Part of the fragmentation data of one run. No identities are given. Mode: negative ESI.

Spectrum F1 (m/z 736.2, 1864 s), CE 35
458.2; 2 | 459.2; 2 |
485.3; 1 | 486.3; 2 |
487.3; 2 | 569.2; 1 |
570.3; 2 | 689.3; 3 |
690.5; 1 | 701.3; 6 |
702.3; 3 | 707.2; 5 |
708.3; 2 | 719.3; 100 |
720.3; 56

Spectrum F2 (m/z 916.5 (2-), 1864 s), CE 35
579.6; 7 | 618.0; 4 |
676.4; 3 | 781.1; 3 |
790.7; 4 | 802.6; 4 |
815.3; 3 | 821.6; 29 |
822.7; 12 | 837.6; 3 |
854.9; 12 | 859.0; 10 |
863.8; 17 | 868.3; 3 |
872.6; 5 | 876.5; 12 |
877.2; 18 | 885.5; 90 |
886.1; 100 | 887.4; 4 |
894.9; 66 | 898.7; 29 |
899.6; 15 | 907.6; 10 |
949.5; 8 | 975.5; 4 |
993.5; 18 | 994.4; 12

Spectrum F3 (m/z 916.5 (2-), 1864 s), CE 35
369.3; 3 | 579.3; 3 |
617.6; 3 | 752.1; 3 |
802.8; 4 | 821.5; 18 |
822.7; 2 | 834.3; 4 |
850.4; 3 | 854.6; 7 |
859.1; 6 | 863.9; 7 |
867.8; 4 | 872.4; 5 |
876.4; 8 | 877.0; 7 |
885.7; 100 | 894.7; 40 |
898.5; 34 | 899.3; 18 |
931.4; 4 | 932.5; 2 |
949.4; 9 | 950.6; 4 |
993.5; 11 | 994.5; 3 |
1173.5; 2 | 1656.9; 3

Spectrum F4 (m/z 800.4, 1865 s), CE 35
441.4; 3 | 619.5; 1 |
636.4; 1 | 685.5; 8 |
733.3; 2 | 751.9; 2 |
755.8; 2 | 756.7; 1 |
765.5; 100 | 770.3; 1 |
774.1; 1 | 778.7; 1 |
782.4; 76 | 783.3; 4 |
791.4; 2

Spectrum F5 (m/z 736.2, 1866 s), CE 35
458.3; 4 | 459.3; 2 |
485.2; 3 | 486.2; 2 |
569.3; 2 | 570.2; 2 |
688.3; 2 | 689.3; 3 |
700.3; 6 | 701.4; 6 |
706.3; 4 | 707.4; 3 |
718.3; 100 | 719.3; 86

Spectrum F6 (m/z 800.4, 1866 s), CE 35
441.4; 3 | 609.5; 1 |
636.3; 2 | 685.4; 9 |
755.4; 1 | 765.4; 100 |
782.4; 74 | 783.5; 5

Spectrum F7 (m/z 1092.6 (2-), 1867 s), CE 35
844.1; 2 | 1028.7; 1 |
1052.8; 1 | 1061.8; 40 |
1070.7; 100 | 1071.9; 1 |
1074.6; 4 | 1975.3; 2 |
1983.3; 3 | 1992.9; 39

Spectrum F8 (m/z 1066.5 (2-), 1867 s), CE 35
428.2; 3 | 723.4; 4 |
900.4; 5 | 906.1; 12 |
907.2; 4 | 908.1; 5 |
908.9; 4 | 915.1; 25 |
924.0; 22 | 984.1; 3 |
994.0; 3 | 1000.5; 4 |
1009.4; 4 | 1022.1; 3 |
1025.9; 5 | 1036.6; 4 |
1039.6; 11 | 1042.4; 7 |
1048.6; 100 | 1049.6; 3 |
1050.4; 3 | 1051.8; 5 |
1206.6; 13 | 1686.5; 3 |
1719.9; 3 | 1797.8; 3 |
1935.7; 4 | 1988.8; 89

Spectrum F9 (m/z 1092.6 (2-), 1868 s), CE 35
722.9; 2 | 1053.1; 1 |
1062.0; 34 | 1069.6; 1 |
1070.9; 100 | 1071.8; 2 |
1074.8; 4 | 1078.4; 2 |
1989.6; 1

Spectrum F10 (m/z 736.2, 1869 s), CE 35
458.3; 3 | 459.2; 1 |
485.3; 3 | 486.4; 2 |
569.3; 3 | 570.3; 2 |
688.2; 2 | 689.4; 3 |
700.3; 7 | 701.4; 6 |
706.3; 4 | 707.4; 3 |
718.3; 86 | 719.3; 100

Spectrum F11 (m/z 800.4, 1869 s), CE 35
441.3; 2 | 619.3; 1 |
685.5; 7 | 753.6; 1 |
755.7; 1 | 765.5; 100 |
770.4; 1 | 778.7; 1 |
782.4; 75 | 783.4; 3 |
785.5; 1 | 791.2; 4

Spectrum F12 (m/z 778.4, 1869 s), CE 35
389.2; 1 | 553.3; 1 |
585.4; 20 | 587.4; 2 |
603.4; 2 | 628.5; 4 |
629.5; 12 | 647.4; 9 |
660.4; 4 | 673.5; 1 |
680.1; 1 | 680.8; 2 |
690.7; 9 | 691.4; 15 |
704.4; 15 | 716.4; 4 |
734.4; 100 | 735.4; 1 |
747.8; 5 | 748.5; 16 |
756.1; 2 | 760.4; 22 |
763.2; 2 | 768.8; 2 |
769.9; 3

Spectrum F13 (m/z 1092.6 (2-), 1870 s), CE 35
890.6; 1 | 997.6; 1 |
1006.5; 1 | 1028.7; 1 |
1053.0; 2 | 1057.6; 1 |
1061.7; 34 | 1070.6; 100 |
1071.3; 8 | 1074.4; 7

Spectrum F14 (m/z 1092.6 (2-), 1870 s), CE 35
942.6; 1 | 957.3; 1 |
1053.0; 2 | 1061.9; 27 |
1062.8; 1 | 1071.0; 100 |
1071.8; 1 | 1074.5; 3 |
1075.1; 4 | 1078.6; 3 |
1207.6; 1

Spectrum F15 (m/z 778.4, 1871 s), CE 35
408.2; 3 | 521.0; 1 |
543.2; 2 | 585.4; 13 |
597.5; 1 | 628.7; 6 |
629.4; 8 | 635.4; 2 |
646.3; 2 | 647.5; 10 |
660.5; 5 | 673.6; 4 |
690.3; 11 | 691.5; 19 |
704.4; 17 | 710.5; 1 |
716.4; 4 | 720.8; 1 |
724.8; 2 | 730.6; 2 |
734.4; 100 | 735.1; 3 |
746.1; 1 | 748.5; 20 |
755.7; 2 | 759.1; 2 |
760.5; 23 | 769.7; 5

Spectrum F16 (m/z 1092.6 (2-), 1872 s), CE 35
722.5; 2 | 899.1; 1 |
940.1; 1 | 957.0; 1 |
1053.2; 1 | 1061.7; 18 |
1062.4; 13 | 1069.2; 1 |
1071.0; 100 | 1074.7; 6 |
1075.6; 5 | 1076.5; 2 |
1078.5; 2

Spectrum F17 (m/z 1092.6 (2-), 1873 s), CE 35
437.4; 1 | 722.6; 1 |
751.6; 1 | 866.3; 2 |
905.7; 1 | 961.6; 1 |
980.6; 1 | 988.8; 5 |
994.1; 1 | 1039.8; 1 |
1040.8; 1 | 1052.7; 4 |
1061.7; 35 | 1062.4; 4 |
1066.1; 2 | 1070.7; 100 |
1071.4; 14 | 1074.3; 11 |
1075.2; 2 | 1259.6; 2 |
1485.7; 1 | 1967.4; 1

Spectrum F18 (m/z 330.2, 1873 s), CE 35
286.1; 3 | 295.2; 21 |
300.3; 1 | 312.2; 100 |
313.3; 2

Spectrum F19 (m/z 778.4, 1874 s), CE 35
536.5; 2 | 543.5; 2 |
585.4; 18 | 603.5; 1 |
617.5; 2 | 618.6; 2 |
622.5; 1 | 628.6; 6 |
629.5; 13 | 646.2; 2 |
647.4; 11 | 655.5; 2 |
657.9; 3 | 660.5; 3 |
673.5; 8 | 690.5; 10 |
691.4; 14 | 704.4; 15 |
705.0; 1 | 716.3; 7 |
734.5; 100 | 738.5; 2 |
748.5; 20 | 755.6; 2 |
756.6; 5 | 760.3; 26 |
761.1; 3 | 769.7; 5

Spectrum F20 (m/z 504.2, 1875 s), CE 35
242.2; 1 | 245.3; 1 |
261.2; 8 | 389.3; 57 |
406.2; 1 | 425.4; 2 |
443.2; 2 | 460.5; 2 |
469.2; 100 | 470.2; 2 |
485.2; 2 | 486.3; 62 |
487.4; 74

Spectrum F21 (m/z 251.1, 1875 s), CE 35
147.0; 1 | 221.1; 100 |
233.1; 2

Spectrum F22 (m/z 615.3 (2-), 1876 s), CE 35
357.4; 2 | 373.4; 1 |
425.1; 1 | 445.5; 1 |
450.3; 3 | 451.3; 1 |
456.5; 1 | 468.3; 27 |
469.4; 1 | 485.4; 1 |
502.6; 1 | 518.7; 3 |
527.4; 1 | 549.9; 3 |
553.1; 5 | 558.4; 1 |
565.7; 2 | 570.4; 9 |
571.5; 8 | 579.4; 18 |
593.9; 2 | 596.2; 4 |
597.4; 100 | 598.7; 2 |
605.9; 6 | 606.8; 4

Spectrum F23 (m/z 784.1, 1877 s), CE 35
346.2; 38 | 408.0; 2 |
419.1; 2 | 419.9; 1 |
437.2; 100 | 517.2; 2 |
625.5; 3 | 655.5; 2 |
658.9; 6 | 669.5; 1 |
685.2; 1 | 703.9; 5 |
704.5; 1 | 733.8; 1 |
740.4; 5 | 744.1; 2 |
752.8; 23 | 753.5; 8 |
754.6; 1 | 757.2; 2 |
760.3; 4 | 761.8; 46 |
762.6; 9 | 765.6; 11 |
766.4; 7 | 768.5; 1 |
771.4; 4 | 774.5; 3

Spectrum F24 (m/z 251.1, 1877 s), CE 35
147.0; 1 | 164.0; 1 |
221.1; 100 | 233.1; 2

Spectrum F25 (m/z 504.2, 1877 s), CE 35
224.2; 1 | 261.2; 15 |
345.2; 1 | 389.3; 57 |
425.3; 3 | 443.3; 2 |
460.1; 1 | 469.3; 100 |
486.3; 64 | 487.3; 76 |
495.7; 1

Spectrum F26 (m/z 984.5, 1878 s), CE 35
356.3; 1 | 535.4; 3 |
656.4; 1 | 754.5; 1 |
836.6; 2 | 853.5; 3 |
865.4; 3 | 867.4; 2 |
898.5; 1 | 910.6; 3 |
922.6; 9 | 923.6; 1 |
934.5; 1 | 936.4; 1 |
940.5; 100 | 942.6; 2 |
948.5; 2 | 965.2; 3 |
966.5; 26 | 967.7; 2

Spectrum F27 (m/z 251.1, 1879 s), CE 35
147.1; 1 | 164.0; 2 |
221.0; 100 | 233.1; 2

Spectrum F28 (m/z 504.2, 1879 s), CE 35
224.3; 1 | 242.1; 1 |
261.2; 15 | 389.4; 64 |
443.4; 2 | 469.3; 100 |
486.3; 60 | 487.3; 76

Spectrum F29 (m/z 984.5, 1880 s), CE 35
386.2; 1 | 535.4; 4 |
553.3; 2 | 622.5; 1 |
823.4; 2 | 836.5; 2 |
853.4; 4 | 865.5; 4 |
867.6; 2 | 898.6; 2 |
909.4; 4 | 910.6; 2 |
922.4; 14 | 923.5; 1 |
940.6; 100 | 942.6; 1 |
948.3; 1 | 949.8; 1 |
953.5; 1 | 954.5; 1 |
961.8; 2 | 966.4; 22 |
967.5; 3

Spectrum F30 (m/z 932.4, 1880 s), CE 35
569.3; 1 | 591.5; 44 |
689.5; 21 | 706.4; 53 |
746.4; 1 | 755.6; 1 |
777.4; 1 | 786.5; 20 |
795.5; 1 | 803.7; 4 |
818.6; 2 | 874.2; 2 |
878.7; 2 | 888.4; 4 |
899.6; 2 | 905.5; 1 |
909.7; 1 | 910.8; 2 |
913.9; 14 | 914.6; 100 |
915.7; 2 | 917.4; 3 |
923.2; 1

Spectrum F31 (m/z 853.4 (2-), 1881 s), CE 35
384.3; 5 | 610.7; 8 |
619.1; 47 | 628.4; 6 |
629.5; 7 | 641.1; 31 |
642.0; 11 | 727.3; 6 |
728.4; 7 | 758.6; 5 |
787.2; 5 | 800.0; 5 |
810.6; 11 | 814.4; 6 |
822.4; 13 | 823.2; 39 |
824.3; 6 | 831.5; 100 |
832.2; 82 | 833.5; 9 |
835.7; 28 | 836.7; 5 |
845.1; 16 | 1060.4; 8 |
1260.6; 5 | 1261.9; 6 |
1282.6; 9 | 1283.7; 12

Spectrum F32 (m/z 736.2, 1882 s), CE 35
458.2; 3 | 485.3; 3 |
569.3; 2 | 571.4; 1 |
688.4; 3 | 700.3; 6 |
706.4; 5 | 718.3; 100

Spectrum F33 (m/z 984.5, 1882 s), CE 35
386.2; 1 | 535.4; 5 |
553.0; 1 | 823.6; 1 |
852.9; 2 | 853.6; 3 |
865.5; 4 | 898.5; 1 |
909.5; 3 | 910.5; 2 |
922.5; 12 | 923.5; 3 |
940.5; 100 | 942.6; 1 |
948.5; 1 | 954.5; 2 |
961.9; 2 | 965.6; 1 |
966.5; 20 | 967.6; 2

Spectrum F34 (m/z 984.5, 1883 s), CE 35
535.3; 3 | 536.2; 1 |
553.4; 2 | 656.4; 1 |
657.5; 1 | 835.8; 1 |
853.5; 5 | 854.4; 3 |
865.5; 3 | 866.3; 2 |
887.5; 3 | 898.4; 1 |
909.4; 5 | 910.5; 2 |
922.5; 11 | 923.5; 9 |
924.6; 1 | 940.5; 100 |
941.5; 52 | 942.5; 2 |
943.4; 1 | 948.6; 1 |
953.7; 1 | 954.4; 1 |
955.4; 1 | 966.5; 18 |
967.5; 16 | 968.4; 1

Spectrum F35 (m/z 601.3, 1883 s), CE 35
226.1; 1 | 339.4; 11 |
340.3; 4 | 343.4; 1 |
357.3; 12 | 358.3; 1 |
373.3; 4 | 436.3; 4 |
454.3; 82 | 455.4; 4 |
472.3; 60 | 501.3; 1 |
513.6; 2 | 537.5; 2 |
539.1; 2 | 543.8; 2 |
555.2; 3 | 556.5; 5 |
557.4; 3 | 561.1; 1 |
563.6; 1 | 565.3; 4 |
566.4; 10 | 571.4; 2 |
582.3; 4 | 583.4; 100 |
584.4; 24 | 592.9; 5

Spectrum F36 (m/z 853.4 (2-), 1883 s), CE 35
619.0; 17 | 628.6; 10 |
641.0; 11 | 665.7; 3 |
674.4; 4 | 683.5; 2 |
693.6; 5 | 703.7; 3 |
727.5; 3 | 748.6; 4 |
755.3; 3 | 762.7; 2 |
767.6; 6 | 779.7; 6 |
800.1; 3 | 807.5; 3 |
809.6; 4 | 822.7; 46 |
823.6; 8 | 826.8; 3 |
831.7; 100 | 832.6; 19 |
835.9; 17 | 845.2; 4 |
1061.2; 3 | 1078.8; 4 |
1221.6; 2 | 1282.7; 3

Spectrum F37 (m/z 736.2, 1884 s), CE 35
458.3; 2 | 485.3; 4 |
569.3; 3 | 688.4; 4 |
691.8; 1 | 700.3; 8 |
706.4; 2 | 718.2; 100

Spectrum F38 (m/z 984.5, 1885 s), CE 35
535.4; 5 | 553.3; 1 |
835.4; 1 | 836.6; 2 |
853.5; 4 | 854.6; 2 |
865.4; 3 | 866.5; 2 |
867.6; 1 | 887.6; 1 |
909.4; 4 | 910.5; 2 |
922.4; 11 | 923.5; 8 |
924.6; 1 | 940.5; 100 |
941.5; 51 | 942.4; 2 |
949.4; 1 | 954.6; 2 |
966.5; 19 | 967.5; 13 |
968.4; 2

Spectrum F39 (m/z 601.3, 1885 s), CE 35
321.4; 2 | 339.3; 13 |
340.2; 1 | 357.4; 10 |
372.2; 1 | 373.3; 2 |
436.2; 6 | 439.5; 1 |
454.3; 78 | 455.3; 3 |
472.4; 67 | 527.6; 1 |
555.1; 3 | 557.1; 2 |
566.1; 8 | 566.8; 1 |
576.8; 1 | 583.3; 100 |
584.3; 30 | 591.6; 3 |
592.5; 3

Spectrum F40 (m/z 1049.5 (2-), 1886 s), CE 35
412.4; 6 | 510.4; 11 |
824.7; 4 | 867.0; 9 |
876.2; 4 | 885.0; 4 |
902.2; 4 | 903.4; 9 |
962.7; 4 | 985.3; 8 |
1000.7; 7 | 1003.5; 11 |
1004.7; 4 | 1010.7; 5 |
1015.1; 7 | 1018.3; 9 |
1023.3; 10 | 1025.5; 4 |
1027.0; 17 | 1027.7; 9 |
1031.6; 100 | 1032.6; 19 |
1509.5; 4 | 1522.8; 5 |
1535.6; 5 | 1552.6; 27 |
1553.8; 6 | 1960.3; 27

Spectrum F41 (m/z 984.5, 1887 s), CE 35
535.4; 5 | 536.3; 1 |
553.3; 1 | 612.4; 1 |
823.5; 2 | 836.5; 1 |
853.4; 5 | 854.5; 3 |
865.5; 4 | 866.4; 2 |
898.5; 1 | 899.6; 1 |
909.5; 3 | 910.5; 3 |
911.5; 1 | 922.5; 12 |
923.5; 9 | 940.5; 100 |
941.5; 53 | 942.5; 2 |
948.4; 1 | 954.6; 2 |
966.5; 22 | 967.5; 14 |
968.4; 1

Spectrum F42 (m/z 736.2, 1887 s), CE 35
458.3; 3 | 485.3; 4 |
569.3; 3 | 688.4; 3 |
700.3; 8 | 706.3; 5 |
714.6; 1 | 718.3; 100

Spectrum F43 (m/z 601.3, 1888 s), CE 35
242.2; 1 | 339.3; 14 |
357.3; 11 | 358.3; 2 |
372.1; 1 | 436.2; 5 |
454.3; 69 | 455.3; 3 |
472.4; 63 | 557.3; 2 |
565.4; 3 | 566.4; 7 |
583.3; 100 | 584.3; 25 |
591.6; 3

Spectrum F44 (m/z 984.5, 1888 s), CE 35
321.3; 8 | 356.7; 6 |
406.3; 7 | 455.4; 5 |
456.4; 8 | 529.6; 4 |
536.6; 4 | 596.2; 4 |
729.3; 2 | 755.3; 8 |
768.4; 3 | 838.4; 2 |
887.7; 8 | 910.5; 30 |
912.7; 9 | 923.4; 9 |
924.6; 13 | 941.4; 100 |
942.6; 87 | 950.5; 3 |
956.2; 12 | 964.6; 20 |
968.6; 40 | 969.7; 16 |
972.4; 10

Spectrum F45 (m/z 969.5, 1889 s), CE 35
370.3; 2 | 536.4; 2 |
568.3; 6 | 598.5; 13 |
603.9; 4 | 604.5; 10 |
621.4; 4 | 710.2; 3 |
735.6; 5 | 753.3; 1 |
774.4; 1 | 786.4; 5 |
815.1; 1 | 832.4; 2 |
854.5; 2 | 909.5; 1 |
921.5; 3 | 924.7; 3 |
932.1; 2 | 938.1; 1 |
939.5; 100 | 940.5; 2 |
946.8; 2 | 948.0; 1 |
950.4; 1 | 951.5; 25 |
952.4; 1 | 954.5; 2

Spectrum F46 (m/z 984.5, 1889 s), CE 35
535.4; 2 | 536.4; 2 |
554.4; 1 | 836.8; 1 |
854.5; 4 | 855.5; 1 |
866.5; 4 | 867.6; 1 |
868.5; 1 | 869.5; 1 |
905.5; 1 | 910.5; 3 |
911.5; 3 | 922.5; 1 |
923.5; 12 | 924.5; 7 |
925.4; 1 | 940.8; 10 |
941.5; 100 | 942.5; 40 |
943.4; 2 | 949.5; 1 |
955.4; 3 | 967.4; 24 |
968.4; 14 | 969.4; 1

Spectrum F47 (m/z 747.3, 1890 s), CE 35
485.3; 5 | 583.3; 4 |
600.2; 4 | 618.1; 1 |
711.4; 3 | 729.3; 100

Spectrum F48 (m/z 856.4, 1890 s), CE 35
538.4; 1 | 568.2; 2 |
612.3; 3 | 666.5; 3 |
668.4; 1 | 692.2; 2 |
710.4; 18 | 740.4; 1 |
794.2; 4 | 796.4; 1 |
797.5; 1 | 808.5; 2 |
812.3; 3 | 817.2; 1 |
820.5; 2 | 826.1; 4 |
834.9; 2 | 838.4; 100 |
839.4; 2 | 843.6; 1

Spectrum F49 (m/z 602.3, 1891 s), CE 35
339.3; 9 | 340.3; 4 |
357.4; 6 | 358.3; 3 |
436.2; 6 | 437.3; 1 |
454.3; 59 | 455.2; 15 |
472.3; 65 | 473.4; 17 |
566.3; 13 | 567.3; 1 |
583.4; 100 | 584.3; 57 |
585.4; 8

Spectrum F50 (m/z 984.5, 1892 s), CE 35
386.4; 1 | 535.3; 2 |
536.4; 2 | 657.4; 1 |
854.4; 4 | 855.5; 1 |
866.5; 3 | 867.5; 1 |
868.5; 1 | 899.6; 1 |
910.6; 3 | 911.5; 2 |
922.7; 2 | 923.5; 10 |
924.5; 7 | 941.4; 100 |
942.5; 38 | 943.5; 2 |
950.2; 1 | 955.6; 2 |
967.5; 24 | 968.4; 9

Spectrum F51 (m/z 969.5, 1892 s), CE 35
370.3; 2 | 387.3; 1 |
524.4; 2 | 568.5; 9 |
598.5; 10 | 604.4; 18 |
621.3; 3 | 705.5; 1 |
734.6; 2 | 735.5; 3 |
774.5; 2 | 832.5; 1 |
909.0; 2 | 921.6; 1 |
925.2; 1 | 937.6; 2 |
939.5; 100 | 940.4; 1 |
946.9; 1 | 947.6; 1 |
951.5; 26

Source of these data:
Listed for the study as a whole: food metagenome, blank sample
Acquired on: LTQ-FT (Thermo Fisher Scientific)
Run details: food: Pork hum; organism: food metagenome
Data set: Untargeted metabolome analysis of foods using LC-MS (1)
